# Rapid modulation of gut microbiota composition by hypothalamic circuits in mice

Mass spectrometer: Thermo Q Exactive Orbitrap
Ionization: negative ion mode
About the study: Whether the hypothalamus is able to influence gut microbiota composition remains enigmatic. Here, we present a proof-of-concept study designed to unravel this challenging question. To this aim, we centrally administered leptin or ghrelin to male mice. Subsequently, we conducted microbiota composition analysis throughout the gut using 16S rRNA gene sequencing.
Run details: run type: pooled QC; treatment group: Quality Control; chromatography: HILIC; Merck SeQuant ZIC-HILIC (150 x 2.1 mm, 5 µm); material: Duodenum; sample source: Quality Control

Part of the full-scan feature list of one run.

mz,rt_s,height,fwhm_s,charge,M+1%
138.861,1627,3.4e4,55,-,-
135.052,1627,2.7e4,48,-,-
91.027,1630,3.6e5,22,-,-
197.890,1630,2.0e5,263,-,-
160.880,1630,4.0e4,51,-,-
184.903,1630,3.4e4,32,-,-
187.098,1630,3.2e4,19,-,-
68.996,1633,6.0e5,13,-,-
180.901,1633,1.9e5,276,-,-
220.873,1633,8.6e4,125,-,-
261.813,1633,5.2e4,54,-,-
187.871,1637,1.1e5,135,-,-
157.884,1637,9.6e4,151,-,-
128.879,1637,7.7e4,250,-,-
187.869,1637,6.9e4,90,-,-
316.910,1637,5.8e4,71,-,-
236.954,1637,5.5e4,19,-,-
194.083,1637,5.1e4,45,-,-
432.838,1637,4.7e4,55,-,-
400.279,1637,3.5e4,35,-,-
255.233,1637,3.3e4,80,-,-
185.094,1640,3.3e4,51,-,-
217.992,1643,6.7e4,42,-,-
155.875,1643,5.9e4,199,-,-
338.813,1643,4.2e4,115,-,-
73.971,1643,3.5e4,26,-,-
68.996,1646,6.4e5,16,-,-
210.932,1646,1.2e5,128,-,-
347.861,1646,9.0e4,90,-,-
139.874,1646,4.3e4,183,-,-
266.925,1646,3.7e4,64,-,-
190.856,1646,3.0e4,26,-,-
182.997,1649,2.1e5,103,-,-
159.973,1649,8.3e4,218,-,-
322.839,1649,6.4e4,122,-,-
125.874,1649,5.2e4,179,-,-
145.863,1649,4.7e4,160,-,-
365.832,1649,4.0e4,87,-,-
224.042,1649,3.6e4,67,-,-
376.877,1649,3.6e4,64,-,-
269.088,1649,3.0e4,29,-,-
289.902,1653,2.1e5,186,-,-
401.899,1653,1.0e5,138,-,-
374.880,1653,1.0e5,119,-,-
187.935,1653,6.0e4,215,-,-
193.855,1653,5.8e4,74,-,-
219.015,1653,3.0e4,23,-,-
316.921,1656,2.9e5,196,-,-
61.990,1656,6.3e4,16,-,-
125.000,1656,5.1e4,29,-,-
147.971,1656,3.7e4,64,-,-
146.973,1659,9.4e4,23,-,-
91.017,1659,7.2e4,19,-,-
171.067,1659,2.8e4,48,-,-
92.011,1662,8.4e4,58,-,-
417.873,1666,6.3e4,148,-,-
267.848,1666,4.9e4,148,-,-
192.856,1666,4.0e4,58,-,-
194.083,1666,3.7e4,61,-,-
392.851,1666,2.7e4,23,-,-
265.850,1669,8.1e4,55,-,-
173.083,1669,3.0e4,22,-,-
218.877,1672,2.2e5,163,-,-
186.865,1672,1.4e5,180,-,-
183.056,1672,4.8e4,112,-,-
336.816,1672,4.2e4,93,-,-
232.047,1672,3.4e4,19,-,-
163.930,1672,3.3e4,26,-,-
233.930,1672,3.2e4,39,-,-
124.956,1672,3.1e4,23,-,-
136.911,1675,8.0e4,244,-,-
101.026,1675,4.8e4,39,-,-
265.877,1675,4.0e4,45,-,-
173.058,1675,3.6e4,45,-,-
195.906,1678,2.8e4,23,-,-
239.859,1678,2.7e4,35,-,-
182.982,1682,3.0e5,157,-,-
182.981,1682,2.1e5,109,-,-
187.853,1682,8.1e4,51,-,-
165.838,1682,6.0e4,173,-,-
182.924,1682,5.6e4,180,-,-
113.026,1682,4.3e4,167,-,-
231.944,1685,7.4e5,202,-,-
68.996,1685,7.4e5,26,-,-
248.922,1685,6.6e5,180,-,-
161.844,1685,2.4e5,180,-,-
229.005,1685,1.7e5,400,-,-
262.883,1685,1.2e5,167,-,-
194.104,1685,9.6e4,54,-,-
232.932,1685,8.3e4,131,-,-
229.010,1685,8.1e4,80,-,-
171.079,1685,5.9e4,22,-,-
390.854,1685,5.6e4,125,-,-
363.835,1685,5.5e4,170,-,-
204.933,1685,3.8e4,173,-,-
293.823,1685,3.8e4,51,-,-
112.042,1685,3.8e4,22,-,-
280.854,1685,3.8e4,86,-,-
115.041,1685,3.4e4,54,-,-
148.981,1685,3.3e4,48,-,-
143.036,1685,3.2e4,35,-,-
160.916,1685,3.0e4,87,-,-
282.841,1685,2.9e4,22,-,-
138.908,1685,2.5e4,26,-,-
182.997,1688,2.5e5,96,-,-
71.014,1688,1.9e5,218,-,-
264.880,1688,9.3e4,138,-,-
305.876,1688,8.6e4,186,-,-
195.052,1688,7.9e4,29,-,-
320.842,1688,6.2e4,144,-,-
181.901,1688,4.3e4,58,-,-
160.041,1688,3.3e4,52,-,-
148.971,1691,1.5e5,315,-,-
172.869,1691,1.1e5,173,-,-
229.938,1691,5.4e4,112,-,-
220.927,1691,4.9e4,144,-,-
307.873,1691,4.8e4,83,-,-
327.233,1691,4.5e4,157,-,-
210.868,1691,3.6e4,54,-,-
401.292,1691,3.3e4,13,-,-
253.835,1691,3.1e4,29,-,-
144.047,1691,3.0e4,22,-,-
172.099,1691,3.0e4,45,-,-
208.935,1695,2.7e5,176,-,-
183.005,1695,9.3e4,55,-,-
291.899,1695,8.9e4,151,-,-
243.063,1695,3.2e4,35,-,-
245.902,1695,3.0e4,32,-,-
226.120,1695,2.8e4,29,-,-
73.030,1695,2.3e4,29,-,-
71.014,1698,2.4e5,32,-,-
91.028,1698,2.3e5,19,-,-
203.937,1698,9.8e4,196,-,-
223.900,1698,9.8e4,112,-,-
187.943,1698,9.0e4,64,-,-
160.836,1698,5.2e4,42,-,-
192.856,1698,3.3e4,29,-,-
173.966,1701,1.3e5,135,-,-
142.983,1701,7.3e4,90,-,-
349.858,1701,5.4e4,38,-,-
246.927,1701,5.1e4,116,-,-
188.950,1701,4.4e4,54,-,-
159.079,1701,3.8e4,138,-,-
185.057,1701,3.5e4,54,-,-
173.094,1701,2.9e4,32,-,-
392.851,1701,2.7e4,16,-,-
201.125,1701,2.6e4,29,-,-
174.042,1704,4.3e4,77,-,-
115.016,1704,3.6e4,93,-,-
400.279,1704,3.1e4,80,-,-
162.833,1707,4.5e4,74,-,-
316.911,1707,4.3e4,90,-,-
247.917,1710,1.3e5,167,-,-
332.895,1710,1.2e5,173,-,-
159.846,1710,8.7e4,112,-,-
237.861,1710,6.3e4,177,-,-
202.930,1710,4.5e4,73,-,-
224.042,1710,4.2e4,93,-,-
156.068,1710,3.8e4,70,-,-
189.042,1710,2.7e4,26,-,-
249.922,1714,7.4e4,45,-,-
62.985,1714,6.8e4,161,-,-
262.937,1714,3.8e4,151,-,-
356.172,1714,3.2e4,42,-,-
247.989,1714,2.3e4,26,-,-
259.816,1717,6.4e5,77,-,-
199.806,1717,4.2e5,35,-,-
66.010,1717,3.0e5,83,-,-
219.846,1717,1.8e5,42,-,-
216.881,1717,1.4e5,103,-,-
256.822,1717,1.2e5,70,-,-
258.819,1717,1.1e5,61,-,-
221.843,1717,1.1e5,74,-,-
253.827,1717,1.1e5,77,-,-
222.830,1717,9.3e4,45,-,-
201.803,1717,9.2e4,16,-,-
224.828,1717,7.9e4,128,-,-
207.838,1717,6.9e4,38,-,-
261.813,1717,6.9e4,106,-,-
129.938,1717,5.3e4,58,-,-
154.882,1717,5.0e4,51,-,-
182.973,1717,4.2e4,38,-,-
260.816,1717,3.2e4,22,-,-
127.871,1717,2.9e4,90,-,-
73.030,1717,2.9e4,171,-,-
182.983,1720,3.4e5,45,-,-
183.005,1720,9.2e4,22,-,-
278.857,1720,6.1e4,112,-,-
205.840,1720,5.5e4,96,-,-
146.029,1720,3.9e4,83,-,-
251.838,1720,3.9e4,19,-,-
147.971,1720,3.0e4,29,-,-
235.864,1723,7.4e4,164,-,-
91.020,1723,7.1e4,193,-,-
90.986,1723,4.6e4,61,-,-
91.022,1723,4.4e4,58,-,-
327.095,1723,3.8e4,196,-,-
162.032,1723,3.6e4,29,-,-
401.291,1723,2.7e4,38,-,-
110.987,1723,2.7e4,22,-,-
